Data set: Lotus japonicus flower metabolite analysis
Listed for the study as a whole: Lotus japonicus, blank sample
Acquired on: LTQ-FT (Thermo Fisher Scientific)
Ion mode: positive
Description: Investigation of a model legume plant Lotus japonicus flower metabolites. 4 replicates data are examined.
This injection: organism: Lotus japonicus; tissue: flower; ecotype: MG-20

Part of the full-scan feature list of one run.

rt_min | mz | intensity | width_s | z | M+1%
27.29 | 436.343 | 3.4e3 | 5 | - | -
27.32 | 657.168 | 9.7e3 | 8 | - | -
27.32 | 327.202 | 2.2e3 | 10 | - | -
27.32 | 322.296 | 2.1e3 | 9 | - | -
27.34 | 406.165 | 8.8e3 | 35 | - | -
27.35 | 392.288 | 2.2e3 | 6 | - | -
27.37 | 800.184 | 1.0e4 | 8 | 1 | 40
27.39 | 399.206 | 3.2e3 | 6 | - | -
27.41 | 283.175 | 1.7e3 | 5 | - | -
27.42 | 285.212 | 1.0e4 | 3 | - | -
27.43 | 741.226 | 4.6e3 | 7 | - | -
27.44 | 329.235 | 4.8e3 | 2 | - | -
27.44 | 294.259 | 3.1e3 | 20 | - | -
27.46 | 239.149 | 1.9e3 | 6 | - | -
27.49 | 345.230 | 5.0e3 | 3 | - | -
27.49 | 597.146 | 6.5e3 | 8 | - | -
27.53 | 436.343 | 2.4e3 | 12 | - | -
27.55 | 409.184 | 4.2e3 | 3 | - | -
27.55 | 388.246 | 1.1e4 | 9 | - | -
27.59 | 372.233 | 1.3e4 | 3 | - | -
27.61 | 332.171 | 4.5e3 | 8 | - | -
27.61 | 803.225 | 3.1e3 | 3 | - | -
27.63 | 411.163 | 8.2e3 | 9 | - | -
27.65 | 294.259 | 2.4e3 | 4 | - | -
27.69 | 498.161 | 1.4e4 | 10 | - | -
27.69 | 241.071 | 4.5e3 | 10 | - | -
27.70 | 999.212 | 1.2e4 | 9 | - | -
27.70 | 380.076 | 7.1e3 | 10 | - | -
27.72 | 759.147 | 1.2e4 | 9 | - | -
27.72 | 280.558 | 5.5e3 | 7 | - | -
27.73 | 1000.211 | 5.9e3 | 6 | - | -
27.74 | 535.054 | 1.0e4 | 7 | - | -
27.75 | 263.053 | 8.0e3 | 11 | - | -
27.75 | 500.108 | 5.5e3 | 6 | - | -
27.75 | 304.079 | 3.9e3 | 6 | - | -
27.76 | 271.189 | 1.7e4 | 3 | - | -
27.77 | 627.156 | 9.7e3 | 7 | - | -
27.82 | 867.217 | 8.4e3 | 9 | 1 | 49
27.83 | 1035.263 | 8.4e3 | 7 | - | -
27.87 | 240.180 | 1.3e4 | 3 | - | -
